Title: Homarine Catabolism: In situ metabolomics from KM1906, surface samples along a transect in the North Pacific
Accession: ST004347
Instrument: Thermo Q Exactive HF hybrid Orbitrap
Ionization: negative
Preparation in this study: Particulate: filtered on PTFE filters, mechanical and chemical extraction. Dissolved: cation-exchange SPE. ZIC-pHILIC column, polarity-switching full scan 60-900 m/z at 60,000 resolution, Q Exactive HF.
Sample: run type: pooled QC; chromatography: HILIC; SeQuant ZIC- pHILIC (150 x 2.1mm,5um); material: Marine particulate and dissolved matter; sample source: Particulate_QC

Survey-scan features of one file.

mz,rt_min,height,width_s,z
129.091,11.08,1.3e5,12,-
212.131,11.08,1.2e5,22,-
392.087,11.08,9.7e4,5,-
157.050,11.08,9.4e4,22,-
325.031,11.10,2.3e5,8,-
89.023,11.10,1.9e5,20,-
348.869,11.10,1.0e5,17,-
327.028,11.10,7.1e4,14,-
228.965,11.10,6.4e4,10,-
131.045,11.11,3.7e5,4,-
289.054,11.11,3.2e5,7,-
173.045,11.11,2.9e5,25,-
249.977,11.11,2.3e5,172,-
203.020,11.11,2.0e5,12,-
441.037,11.11,1.4e5,10,-
435.123,11.11,7.3e4,6,-
158.016,11.11,5.2e4,13,-
219.004,11.11,5.2e4,8,-
292.072,11.13,4.0e5,13,-
87.008,11.13,1.3e5,30,-
524.175,11.13,1.1e5,5,-
535.151,11.13,1.0e5,4,-
152.995,11.13,8.4e4,10,-
135.970,11.13,8.1e4,15,-
239.140,11.13,7.0e4,12,-
219.087,11.13,6.0e4,6,-
242.080,11.14,2.9e5,13,-
123.901,11.14,2.4e5,18,-
302.086,11.14,1.1e5,10,-
325.125,11.14,1.0e5,6,-
207.036,11.14,8.7e4,13,-
225.002,11.14,7.0e4,10,-
157.086,11.14,5.9e4,8,-
108.011,11.14,5.9e4,8,-
127.050,11.16,3.8e5,9,-
319.027,11.16,3.1e5,9,-
167.043,11.16,3.1e5,11,-
128.034,11.16,2.7e5,11,-
71.013,11.16,2.4e5,19,-
192.988,11.16,2.0e5,14,-
